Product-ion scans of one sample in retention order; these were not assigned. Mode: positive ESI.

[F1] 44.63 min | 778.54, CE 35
strong (>30%): 500.32 518.34
medium (5-30%): 595.34 589.28 340.33 624.17 728.41 629.68 502.58

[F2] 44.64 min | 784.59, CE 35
strong (>30%): 520.48 318.34 365.56 504.36
medium (5-30%): 502.71 522.26 501.18

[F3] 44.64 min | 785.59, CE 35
strong (>30%): 502.39 520.31 505.49
medium (5-30%): 522.42 602.55 521.31 503.39 601.26 504.31

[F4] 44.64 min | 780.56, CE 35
strong (>30%): 502.40 500.44 520.34
medium (5-30%): 597.58 761.71 641.73 518.35

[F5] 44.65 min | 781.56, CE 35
strong (>30%): 520.29 500.28 518.31 502.48 503.38 501.57
medium (5-30%): 519.28 598.59 363.23 521.38 317.58 763.25 555.69 597.56

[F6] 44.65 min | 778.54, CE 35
strong (>30%): 500.44 518.35
medium (5-30%): 444.10
weak (<5%): 685.61 595.26 345.28

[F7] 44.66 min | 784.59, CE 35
strong (>30%): 502.07 520.23
medium (5-30%): 502.85 504.25 505.82 454.26 522.36

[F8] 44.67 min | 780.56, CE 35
strong (>30%): 502.12 500.32 520.24 597.42
medium (5-30%): 761.90 443.60 359.53

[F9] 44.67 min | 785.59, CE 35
strong (>30%): 522.52 504.39 601.54 502.31 503.35 521.31 520.39
medium (5-30%): 505.34 447.92 289.17 340.08 602.72

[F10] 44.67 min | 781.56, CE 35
strong (>30%): 502.38 520.15 500.27 501.48 503.32 518.27 521.12
medium (5-30%): 598.39 667.48 238.12 721.33 365.20 597.45 313.01

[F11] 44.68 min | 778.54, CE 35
strong (>30%): 500.33 518.19
medium (5-30%): 595.36 518.79
weak (<5%): 485.42 606.48

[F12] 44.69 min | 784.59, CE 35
strong (>30%): 504.34 520.70 740.75 502.32
medium (5-30%): 519.78 643.69

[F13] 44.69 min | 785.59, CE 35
strong (>30%): 502.38 504.38 505.38
medium (5-30%): 521.75 519.86 503.31 520.67 443.28 522.39 523.14
weak (<5%): 601.14

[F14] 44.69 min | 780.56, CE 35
strong (>30%): 520.40 500.19 518.34 502.09
medium (5-30%): 502.75 721.45 505.86 697.56 597.63 621.37

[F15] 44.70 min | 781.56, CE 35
strong (>30%): 502.25 520.26 500.23 597.56 503.36
medium (5-30%): 518.26 501.23 521.07 598.51 519.24
weak (<5%): 721.05 639.58

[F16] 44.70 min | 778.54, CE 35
strong (>30%): 500.34 518.30
medium (5-30%): 760.10 595.19 728.66 763.18
weak (<5%): 760.73

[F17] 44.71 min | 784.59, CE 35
strong (>30%): 520.23 504.27 522.21 643.18
medium (5-30%): 502.44 741.59

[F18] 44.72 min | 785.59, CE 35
strong (>30%): 505.65 521.29 502.07 767.51 522.27 523.40
medium (5-30%): 503.36

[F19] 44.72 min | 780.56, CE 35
strong (>30%): 500.15 502.40 518.23
medium (5-30%): 721.16 520.44 596.23 762.46 472.54 598.06 501.47
weak (<5%): 519.60

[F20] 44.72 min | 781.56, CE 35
strong (>30%): 520.39 502.46 500.43 521.37 518.31 501.43
medium (5-30%): 598.34 503.34 519.51 761.44 759.46 441.21 721.12 698.41

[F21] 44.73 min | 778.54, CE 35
strong (>30%): 500.35 518.24
medium (5-30%): 595.60 578.15 614.74 504.27
weak (<5%): 550.39

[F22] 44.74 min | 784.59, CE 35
strong (>30%): 502.34 504.45 520.31
medium (5-30%): 522.50 601.68

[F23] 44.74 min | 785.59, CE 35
strong (>30%): 520.41 504.32 503.53 502.37 522.29 505.26
medium (5-30%): 521.42 523.44 443.19 601.47 740.50 623.21
weak (<5%): 742.39

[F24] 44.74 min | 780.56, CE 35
strong (>30%): 520.35 500.42 518.52 519.39 502.51

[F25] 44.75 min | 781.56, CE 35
strong (>30%): 502.21 500.30 501.24 520.38 518.17 521.25
medium (5-30%): 598.43 441.57 444.47 519.38 721.18 503.37 446.13 698.12

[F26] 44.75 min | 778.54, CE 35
strong (>30%): 500.36 518.22
medium (5-30%): 313.52 734.43 501.56 478.94
weak (<5%): 485.30

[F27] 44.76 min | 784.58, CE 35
strong (>30%): 502.47 504.32 522.44
medium (5-30%): 445.25 520.31 601.45 643.58

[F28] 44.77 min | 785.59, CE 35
strong (>30%): 504.41 520.30 502.26 522.52
medium (5-30%): 505.54 521.51 503.51 601.38 643.94 453.11

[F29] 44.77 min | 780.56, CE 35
strong (>30%): 500.43 502.27 518.80
medium (5-30%): 520.06

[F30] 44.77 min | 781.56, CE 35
strong (>30%): 500.46 518.50 502.28 503.57
medium (5-30%): 519.47 520.36 284.19 486.39 443.47 517.73 445.99 501.34 671.22 521.31

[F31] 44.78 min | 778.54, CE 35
strong (>30%): 500.35 518.20
medium (5-30%): 674.28 711.36 760.45
weak (<5%): 447.33

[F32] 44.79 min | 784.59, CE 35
strong (>30%): 504.35 520.23 502.35
medium (5-30%): 369.25 522.21 387.40 490.58

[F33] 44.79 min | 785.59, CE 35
strong (>30%): 502.56 520.53 504.08 521.33 522.33 504.85
medium (5-30%): 601.56 505.93 602.71
weak (<5%): 523.54 766.14 741.53 644.61

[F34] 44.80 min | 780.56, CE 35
strong (>30%): 500.49 502.42 520.36 518.64
medium (5-30%): 597.19 519.40 701.56

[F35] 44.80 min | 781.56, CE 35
strong (>30%): 500.32 502.55 503.44 518.63 763.51
medium (5-30%): 745.09 520.39 597.47 501.18 519.54 598.51 521.17 444.53 722.07

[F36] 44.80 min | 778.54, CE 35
strong (>30%): 500.27 518.15
medium (5-30%): 573.38 760.31 730.45 744.54
weak (<5%): 637.42

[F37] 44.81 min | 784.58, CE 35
strong (>30%): 504.47 502.50
medium (5-30%): 522.35 520.09 660.37
weak (<5%): 601.43

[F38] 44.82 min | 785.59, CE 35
strong (>30%): 504.37 503.18 520.33 502.19
medium (5-30%): 768.09 521.32 443.41 505.46 433.61 522.39
weak (<5%): 446.65

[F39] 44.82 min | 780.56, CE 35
strong (>30%): 501.92 520.00 500.34 518.17
medium (5-30%): 502.53 666.42 520.61 597.27 715.31

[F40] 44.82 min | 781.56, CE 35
strong (>30%): 500.33 503.51 520.43
medium (5-30%): 519.82 521.15 722.63 501.28 502.36 763.88 518.03 316.89 518.83 597.36 721.52

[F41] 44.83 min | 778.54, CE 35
strong (>30%): 500.34 518.48
medium (5-30%): 595.41
weak (<5%): 502.32

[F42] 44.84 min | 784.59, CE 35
strong (>30%): 520.37 502.36 504.46 521.94
medium (5-30%): 643.40 601.29

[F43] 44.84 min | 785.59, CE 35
strong (>30%): 504.46 502.42 520.25 503.51
medium (5-30%): 505.35 520.98 601.43 751.91 767.50 522.45 602.42 741.54 523.43
weak (<5%): 662.56

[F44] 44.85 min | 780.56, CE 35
strong (>30%): 500.20 502.54 518.12 519.25 597.24 520.33

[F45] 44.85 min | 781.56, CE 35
strong (>30%): 501.32 441.63 503.36 521.30 502.59 347.04 518.09 520.31
medium (5-30%): 598.67

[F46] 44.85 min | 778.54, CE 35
strong (>30%): 500.36 616.32 518.41 595.38
medium (5-30%): 634.94 440.92 720.85

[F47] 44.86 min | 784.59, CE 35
strong (>30%): 504.55 520.32 502.11 522.39
medium (5-30%): 740.93 445.27 643.69 601.53
weak (<5%): 383.29

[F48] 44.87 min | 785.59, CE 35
strong (>30%): 502.33 520.30 504.46
medium (5-30%): 523.46 643.53 503.16 601.49 522.35 309.37 546.23 445.58 521.33 505.51

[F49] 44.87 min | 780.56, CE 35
strong (>30%): 500.44 502.47 518.34 519.14 520.36
medium (5-30%): 501.46 597.54 721.57 596.45
weak (<5%): 762.06

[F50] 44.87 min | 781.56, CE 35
strong (>30%): 502.34 500.40 521.29 520.19 518.39 501.37
medium (5-30%): 652.68 597.59 503.31 314.91 478.47 330.22 504.68 734.62

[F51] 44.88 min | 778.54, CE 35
strong (>30%): 500.30 518.23 595.45
medium (5-30%): 504.92 258.34 760.53 671.23

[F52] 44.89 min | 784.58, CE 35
strong (>30%): 502.41 504.28 522.30
medium (5-30%): 520.20 594.35 505.47

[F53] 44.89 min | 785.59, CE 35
strong (>30%): 504.39 520.25 522.43
medium (5-30%): 521.07 502.29 601.54 447.40 505.42
weak (<5%): 503.40 444.93

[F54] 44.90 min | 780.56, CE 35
strong (>30%): 518.36 502.37 500.58
medium (5-30%): 520.57 519.38 501.35

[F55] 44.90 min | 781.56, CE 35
strong (>30%): 500.43 721.36 521.44
medium (5-30%): 503.43 736.95 598.64 501.29 519.39 733.62 677.46 722.23
weak (<5%): 520.48 429.45

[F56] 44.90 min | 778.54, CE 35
strong (>30%): 500.29
medium (5-30%): 518.15 595.73 522.89 317.46 341.35
weak (<5%): 760.64

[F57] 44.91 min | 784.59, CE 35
strong (>30%): 502.27 503.99 522.13
medium (5-30%): 601.23 445.21 644.14 504.62 520.26

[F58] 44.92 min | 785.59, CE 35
strong (>30%): 502.44 504.60 520.45
medium (5-30%): 503.81 522.37 521.27 505.53 601.38
weak (<5%): 445.98 755.31

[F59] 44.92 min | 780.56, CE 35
strong (>30%): 502.28 518.29 500.37 520.40
medium (5-30%): 519.36 759.03 597.55 762.58

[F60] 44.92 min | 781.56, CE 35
strong (>30%): 500.31 502.41 520.46 521.39 519.52 501.52 503.41
medium (5-30%): 722.15 518.23 619.31 597.49 622.27 763.16 721.23

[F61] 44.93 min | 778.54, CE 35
strong (>30%): 500.33
medium (5-30%): 518.26 595.31 502.12
weak (<5%): 639.50 633.61 313.38 441.26 619.52 647.44 219.46

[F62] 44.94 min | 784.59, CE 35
strong (>30%): 520.23 504.34
medium (5-30%): 522.23 502.45

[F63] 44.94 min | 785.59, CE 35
strong (>30%): 503.40 520.28 523.35
medium (5-30%): 504.58 521.24 602.57 445.46 522.27

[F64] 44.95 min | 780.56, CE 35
strong (>30%): 502.14 500.29 520.06 597.58 518.37 502.74
medium (5-30%): 553.52 527.35

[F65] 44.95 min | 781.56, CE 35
strong (>30%): 500.47 503.33 502.30 762.55 521.47
medium (5-30%): 722.52 598.51 519.33 763.69 597.65 518.58 520.39

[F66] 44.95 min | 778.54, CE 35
strong (>30%): 500.43 518.27
medium (5-30%): 471.97 716.11 719.28

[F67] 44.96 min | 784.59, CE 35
strong (>30%): 520.21 522.32 502.57 504.51
medium (5-30%): 318.94 601.54

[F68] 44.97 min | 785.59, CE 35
strong (>30%): 504.21 520.23 502.48 522.25
medium (5-30%): 521.13 503.39 601.54 523.28 602.50
weak (<5%): 505.67

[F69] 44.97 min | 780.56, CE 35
strong (>30%): 520.22 502.23 500.40
medium (5-30%): 517.59 518.40 597.90 597.29 596.22 504.24 519.22

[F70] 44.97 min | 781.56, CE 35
strong (>30%): 502.30 520.32 500.33 500.96
medium (5-30%): 521.26 518.32 314.86 365.73 353.45 715.43 506.53 519.02

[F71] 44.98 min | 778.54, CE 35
strong (>30%): 500.29 518.09
medium (5-30%): 319.33 441.10 595.55 311.35
weak (<5%): 637.39

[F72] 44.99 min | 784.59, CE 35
strong (>30%): 504.29 520.32 502.38
medium (5-30%): 522.06

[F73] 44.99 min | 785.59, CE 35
strong (>30%): 505.14 520.31 522.37 523.21 504.02
medium (5-30%): 502.31 624.56 601.30 443.30 521.09 503.31 602.17 643.42

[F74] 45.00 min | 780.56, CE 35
strong (>30%): 520.31 502.35 500.35 518.33
medium (5-30%): 501.49 519.59 639.43 455.58

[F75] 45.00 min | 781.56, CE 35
strong (>30%): 502.42 500.34 520.38 501.43
medium (5-30%): 722.51 519.29 518.45 521.12 597.16 525.48 598.22 736.50 669.97 610.13

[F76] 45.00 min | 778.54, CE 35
strong (>30%): 500.13 518.27
medium (5-30%): 760.32 389.43 504.61 280.11

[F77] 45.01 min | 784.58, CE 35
strong (>30%): 502.39 520.23 504.08
medium (5-30%): 504.68 387.25 520.87 522.44
weak (<5%): 366.59 601.16

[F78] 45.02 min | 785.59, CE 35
strong (>30%): 504.43 522.49 502.22 520.34 505.23 521.50
weak (<5%): 523.34 601.67 503.06

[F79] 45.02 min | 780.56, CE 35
strong (>30%): 502.27 518.24 500.32 520.25
medium (5-30%): 762.00 702.58 317.27 744.58
weak (<5%): 582.62

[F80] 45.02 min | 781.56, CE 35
strong (>30%): 501.22 500.29 520.37 763.02 502.98 722.22 519.45 671.44
medium (5-30%): 521.41 598.65 518.28 477.42 444.57

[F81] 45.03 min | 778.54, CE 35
strong (>30%): 500.38 518.23
medium (5-30%): 595.51 637.33 727.33
weak (<5%): 741.62

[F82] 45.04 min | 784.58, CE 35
strong (>30%): 504.47 502.29 520.32 522.27
medium (5-30%): 500.50 601.75 709.39 643.82 622.58
weak (<5%): 387.61

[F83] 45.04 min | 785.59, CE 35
strong (>30%): 504.36 502.23 520.63 503.42
medium (5-30%): 521.60 519.86 443.98 741.33 522.30 644.44 505.30
weak (<5%): 602.62 672.55

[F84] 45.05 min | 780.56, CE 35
strong (>30%): 500.46 502.37 518.37 519.95
medium (5-30%): 596.87 697.36

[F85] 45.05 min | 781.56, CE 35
strong (>30%): 502.27 500.34 519.67 518.31 501.24 521.36 503.26
medium (5-30%): 692.66 597.70 307.85 671.10 722.53 598.30 520.38

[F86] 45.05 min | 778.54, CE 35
strong (>30%): 500.34
medium (5-30%): 553.69 358.70 518.26 636.97 735.34 616.40
weak (<5%): 595.37

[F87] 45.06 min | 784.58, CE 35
strong (>30%): 522.45 502.41 504.60 519.90
medium (5-30%): 601.70

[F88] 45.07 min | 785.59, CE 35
strong (>30%): 520.25 502.31 504.47 505.38 522.35 521.37
medium (5-30%): 602.57 601.68 370.50 445.34 523.17

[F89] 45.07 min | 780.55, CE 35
strong (>30%): 500.41 659.95 502.29 518.37 520.39
medium (5-30%): 501.22 444.14 519.25 597.35 527.29 365.19

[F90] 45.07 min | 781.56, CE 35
strong (>30%): 502.73 520.42 501.55
medium (5-30%): 521.60 500.40 499.68 708.01 518.88 518.25 604.91 737.06
weak (<5%): 451.15 556.45 598.56

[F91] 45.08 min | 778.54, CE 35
strong (>30%): 500.41 518.33 317.32
medium (5-30%): 637.63 676.56 694.22 521.48 742.40 441.59 497.49 729.31 455.36 657.44

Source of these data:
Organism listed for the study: Spinacia oleracea
Acquired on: LTQ-FT (Thermo Fisher Scientific)
Sample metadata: organism: Spinacia oleracea; cultivar: Kanaji; tissue: leaf
Project: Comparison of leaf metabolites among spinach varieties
